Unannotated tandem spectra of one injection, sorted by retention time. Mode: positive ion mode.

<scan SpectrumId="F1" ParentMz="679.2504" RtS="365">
<MZ>410.1467 368.1490 367.1342 366.1417 365.1371 365.0874 358.6839 338.1081 337.1036 224.1654 181.0815 162.9054 147.0832 89.0544</MZ>
<abundance>0.01 0.02 0.03 0.34 1.00 0.04 0.01 0.10 0.56 0.01 0.01 0.01 0.01 0.01</abundance>
</scan>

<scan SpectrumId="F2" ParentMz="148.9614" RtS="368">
<MZ>148.9613 116.9633</MZ>
<abundance>1.00 0.71</abundance>
</scan>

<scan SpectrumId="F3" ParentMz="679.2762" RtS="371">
<MZ>677.5637 666.6207 369.8799 367.1440 366.1369 365.1906 365.1375 339.1020 338.1066 337.7526 337.1044 337.0635 285.8513 175.1347</MZ>
<abundance>0.02 0.01 0.01 0.04 0.25 0.02 1.00 0.02 0.16 0.01 0.57 0.01 0.01 0.01</abundance>
</scan>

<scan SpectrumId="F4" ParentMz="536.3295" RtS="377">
<MZ>507.8194 490.8151 489.8078 477.2918 471.7987 469.8057 426.7978 421.2309 367.1735 365.1757 363.1754 300.3061 299.3067 282.2771</MZ>
<abundance>0.16 0.16 1.00 0.15 0.37 0.15 0.31 0.23 0.13 0.18 0.16 0.13 0.17 0.27</abundance>
</scan>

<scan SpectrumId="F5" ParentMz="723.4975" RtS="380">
<MZ>686.4362 685.4350 665.4561 664.4565 663.4525 608.3976 607.3965 552.3377 551.3290 495.2622 439.1978 175.1332 137.1033 117.0869</MZ>
<abundance>0.13 0.49 0.18 0.50 1.00 0.13 0.38 0.13 0.34 0.35 0.11 0.18 0.10 0.19</abundance>
</scan>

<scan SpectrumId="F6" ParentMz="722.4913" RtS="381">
<MZ>686.4385 685.4346 665.4634 664.4578 663.4543 608.3918 607.3928 552.3376 551.3284 495.2610 233.1761 175.1332 117.0851 101.0925</MZ>
<abundance>0.10 0.26 0.06 0.43 1.00 0.14 0.34 0.10 0.27 0.16 0.06 0.08 0.06 0.05</abundance>
</scan>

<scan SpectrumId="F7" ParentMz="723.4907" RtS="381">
<MZ>686.4427 685.4337 665.4590 664.4552 663.4545 608.3912 607.3929 552.3293 551.3306 496.2685 495.2655 439.2050 383.1409 233.1744</MZ>
<abundance>0.12 0.41 0.17 0.49 1.00 0.18 0.46 0.11 0.35 0.09 0.26 0.09 0.06 0.05</abundance>
</scan>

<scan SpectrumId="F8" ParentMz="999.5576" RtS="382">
<MZ>999.5645 687.4384 686.4383 686.3488 685.4357 599.9659 358.2645 339.1174 338.1647 338.1105 337.1052 324.2427 225.0784 193.0007</MZ>
<abundance>0.02 0.02 0.08 0.02 0.19 0.02 0.02 0.03 0.02 0.18 1.00 0.02 0.02 0.02</abundance>
</scan>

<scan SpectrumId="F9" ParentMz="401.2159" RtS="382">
<MZ>399.3072 390.7071 389.6994 378.9968 378.0010 367.9973 360.1925 354.1825 353.1821 352.6808 262.0547 230.9748 163.0686 133.9699</MZ>
<abundance>0.54 0.15 0.15 0.14 0.17 0.12 0.17 0.22 0.36 1.00 0.11 0.11 0.16 0.12</abundance>
</scan>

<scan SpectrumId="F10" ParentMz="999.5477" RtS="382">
<MZ>960.2913 797.0654 686.4421 685.4417 621.4917 515.2975 339.1119 338.1087 337.1043 334.1679 320.1183 233.0872 216.0342 79.0476</MZ>
<abundance>0.02 0.02 0.11 0.18 0.02 0.02 0.04 0.16 1.00 0.02 0.02 0.03 0.02 0.02</abundance>
</scan>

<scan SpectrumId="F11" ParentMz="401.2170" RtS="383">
<MZ>399.3090 399.2568 390.7005 389.7098 378.0053 367.9980 354.6793 354.1747 353.6798 353.1779 352.6792 299.1651 163.0764 117.9548</MZ>
<abundance>0.66 0.10 0.14 0.33 0.24 0.23 0.16 0.19 0.31 0.38 1.00 0.11 0.37 0.18</abundance>
</scan>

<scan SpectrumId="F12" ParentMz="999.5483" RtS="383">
<MZ>997.0301 913.1704 686.4408 685.4325 663.4538 663.3408 582.7639 339.1513 339.1119 338.1111 338.0650 337.1040 174.8297 137.0928</MZ>
<abundance>0.01 0.01 0.04 0.15 0.01 0.01 0.01 0.01 0.04 0.23 0.01 1.00 0.01 0.01</abundance>
</scan>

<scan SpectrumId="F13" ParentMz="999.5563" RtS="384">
<MZ>790.4395 687.4496 686.4387 685.5158 685.4381 418.8384 340.3969 339.2151 339.1032 338.1060 337.1053 326.0538 101.0914 97.0615</MZ>
<abundance>0.01 0.02 0.07 0.02 0.24 0.02 0.01 0.01 0.02 0.25 1.00 0.02 0.01 0.01</abundance>
</scan>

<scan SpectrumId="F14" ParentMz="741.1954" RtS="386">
<MZ>505.1118 504.1086 503.1062 429.0887 415.0334 360.0371 359.0240 355.0666 300.0606 299.0612 282.0569 281.0494 239.0937 108.0807</MZ>
<abundance>0.19 0.59 0.79 0.66 0.56 0.20 0.35 0.42 0.41 1.00 0.20 0.28 0.28 0.20</abundance>
</scan>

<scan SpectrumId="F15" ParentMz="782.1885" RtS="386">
<MZ>782.1929 778.5599 663.4684 431.1039 357.0980 357.0700 356.0728 355.0731 337.1068 223.0610 175.1338 124.0829 117.0896 101.0567</MZ>
<abundance>1.00 0.14 0.21 0.17 0.16 0.28 0.36 0.14 0.51 0.15 0.14 0.40 0.21 0.16</abundance>
</scan>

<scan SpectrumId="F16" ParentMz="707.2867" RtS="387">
<MZ>705.3743 704.4013 703.6221 420.1815 409.2712 367.1509 366.1392 365.1375 363.2887 337.1088 273.1788 245.1073 144.9796 115.9593</MZ>
<abundance>0.04 0.04 0.07 0.04 0.04 0.06 0.35 1.00 0.04 0.13 0.05 0.04 0.04 0.05</abundance>
</scan>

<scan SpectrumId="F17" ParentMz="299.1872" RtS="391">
<MZ>299.1832 284.1781 281.2136 257.9030 253.1710 242.1116 239.1506 225.0193 167.1100 159.9649 137.1285 133.0821 109.0976</MZ>
<abundance>1.00 0.06 0.09 0.09 0.07 0.08 0.05 0.06 0.07 0.06 0.07 0.07 0.06</abundance>
</scan>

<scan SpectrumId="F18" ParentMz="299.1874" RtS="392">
<MZ>297.1404 294.9173 284.1728 283.1736 260.1613 258.8634 233.9806 177.1334 153.1322 151.1422 135.0751 130.9888 127.1045 93.0652</MZ>
<abundance>0.45 0.67 0.50 1.00 0.45 0.71 0.62 0.64 0.48 0.45 0.55 0.81 0.62 0.88</abundance>
</scan>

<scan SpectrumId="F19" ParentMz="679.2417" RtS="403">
<MZ>677.6745 597.5786 470.7813 430.1172 369.1022 368.1393 367.1437 366.1390 365.1360 338.1093 338.0247 337.1053 289.0719 205.1538</MZ>
<abundance>0.01 0.01 0.01 0.01 0.01 0.01 0.05 0.31 1.00 0.08 0.01 0.59 0.01 0.01</abundance>
</scan>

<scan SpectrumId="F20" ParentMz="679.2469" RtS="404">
<MZ>663.4289 454.3207 403.7835 367.1421 366.1384 365.2838 365.2383 365.1353 339.1073 338.1049 337.1050 286.9362 158.1263 137.1018</MZ>
<abundance>0.01 0.02 0.01 0.04 0.22 0.01 0.01 1.00 0.02 0.11 0.59 0.01 0.01 0.01</abundance>
</scan>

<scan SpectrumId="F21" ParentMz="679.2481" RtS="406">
<MZ>637.0132 633.5299 367.1411 366.1386 365.1367 363.7845 341.2543 338.1085 337.1053 311.2937 295.9386 289.7873 186.1223 87.0394</MZ>
<abundance>0.02 0.01 0.02 0.22 1.00 0.01 0.01 0.09 0.41 0.01 0.01 0.01 0.01 0.01</abundance>
</scan>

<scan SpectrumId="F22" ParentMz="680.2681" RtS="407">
<MZ>621.3971 367.1416 367.1102 366.1408 365.1364 339.1108 338.1107 338.0058 337.1053 283.2727 117.0877</MZ>
<abundance>0.01 0.02 0.01 0.17 1.00 0.04 0.04 0.01 0.35 0.01 0.02</abundance>
</scan>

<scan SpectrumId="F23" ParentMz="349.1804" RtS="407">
<MZ>349.1833 347.1581 307.1034 289.1610 287.1380 270.1378 264.8821 255.0557 254.9206 177.9800 153.0152 135.1140 133.0790 132.0790</MZ>
<abundance>1.00 0.05 0.05 0.06 0.04 0.05 0.04 0.04 0.05 0.04 0.05 0.05 0.06 0.05</abundance>
</scan>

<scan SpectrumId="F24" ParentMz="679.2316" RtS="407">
<MZ>677.4313 655.9884 653.1957 619.3734 496.2970 368.1435 367.1459 366.1417 365.1353 338.1076 337.1033 286.0336 177.0418</MZ>
<abundance>0.01 0.01 0.01 0.01 0.01 0.01 0.02 0.24 1.00 0.11 0.40 0.01 0.01</abundance>
</scan>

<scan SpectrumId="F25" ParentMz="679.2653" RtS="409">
<MZ>677.4855 677.4375 367.1453 366.1409 365.1361 349.2801 339.1113 338.1071 337.1052 335.1883 247.7988 211.0849 179.0698 148.9745</MZ>
<abundance>0.02 0.01 0.03 0.32 1.00 0.02 0.01 0.10 0.45 0.01 0.02 0.02 0.01 0.01</abundance>
</scan>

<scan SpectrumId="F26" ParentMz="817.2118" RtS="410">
<MZ>577.1307 504.1202 503.1056 429.1021 373.0782 357.0641 356.0590 355.0716 337.1131 300.0605 299.0640 281.0526 221.0875 115.0739</MZ>
<abundance>0.13 0.13 0.14 0.14 0.13 0.31 0.11 1.00 0.13 0.11 0.57 0.11 0.15 0.12</abundance>
</scan>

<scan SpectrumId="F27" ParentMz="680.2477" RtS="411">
<MZ>596.9518 551.3224 517.3107 512.2657 424.3167 367.1401 366.1405 365.1357 341.1604 338.1101 337.1051 320.2286 242.0975</MZ>
<abundance>0.01 0.01 0.01 0.01 0.01 0.03 0.16 1.00 0.01 0.06 0.47 0.01 0.01</abundance>
</scan>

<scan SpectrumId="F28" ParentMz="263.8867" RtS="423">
<MZ>262.1335 262.0684 261.8020 254.9007 251.9175 250.9819 245.8680 236.8912 235.8951 218.1658 182.1552 175.0954 151.0786 99.0412</MZ>
<abundance>1.00 0.04 0.05 0.04 0.06 0.05 0.05 0.11 0.11 0.05 0.07 0.05 0.05 0.04</abundance>
</scan>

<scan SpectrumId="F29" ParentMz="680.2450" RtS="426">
<MZ>421.2090 385.3574 367.1388 366.1387 365.1355 365.0754 339.1113 338.1093 337.1036 337.0357</MZ>
<abundance>0.01 0.01 0.05 0.20 1.00 0.01 0.01 0.06 0.29 0.01</abundance>
</scan>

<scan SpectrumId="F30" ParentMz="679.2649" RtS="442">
<MZ>532.3905 399.1907 367.1457 366.1427 365.1350 339.1554 338.8894 338.1120 337.1052 313.2024 300.2862 223.0097 149.0629 131.0631</MZ>
<abundance>0.02 0.01 0.02 0.24 1.00 0.01 0.01 0.05 0.47 0.01 0.01 0.02 0.02 0.01</abundance>
</scan>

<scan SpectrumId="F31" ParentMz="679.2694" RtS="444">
<MZ>598.1078 367.1490 366.1399 365.1373 364.3654 363.1288 340.1067 338.1091 337.1019 336.7633 280.2652 244.0987 224.1539 218.8719</MZ>
<abundance>0.02 0.03 0.23 1.00 0.01 0.02 0.02 0.14 0.41 0.01 0.01 0.02 0.01 0.01</abundance>
</scan>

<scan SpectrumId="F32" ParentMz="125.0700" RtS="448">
<MZ>116.9673 115.9603 102.9516 101.9432 96.8911 85.9360 85.0520 84.0450 83.0518</MZ>
<abundance>0.82 1.00 0.40 0.08 0.10 0.10 0.10 0.20 0.09</abundance>
</scan>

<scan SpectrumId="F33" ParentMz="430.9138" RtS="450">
<MZ>428.9354 428.7318 411.3733 350.7766 340.7982 321.0126 294.9567 252.1317 239.8972 226.9497 226.9034 158.9617 91.9755 90.9709</MZ>
<abundance>0.05 0.06 0.05 0.05 0.05 0.05 0.05 0.05 0.06 1.00 0.06 0.44 0.05 0.21</abundance>
</scan>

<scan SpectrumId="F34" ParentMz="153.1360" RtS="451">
<MZ>153.1344 149.9424 148.9469 147.9559 140.9611 131.9709 126.9629 113.9365 111.9652 84.9581</MZ>
<abundance>1.00 0.07 0.05 0.05 0.11 0.05 0.08 0.07 0.06 0.05</abundance>
</scan>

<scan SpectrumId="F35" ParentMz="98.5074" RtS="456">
<MZ>96.0047 90.9423 87.9990 86.9985 86.0042 76.9958</MZ>
<abundance>0.88 0.27 0.07 1.00 0.09 0.11</abundance>
</scan>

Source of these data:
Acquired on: maXis
Run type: blank
Project: DrugMetabolism
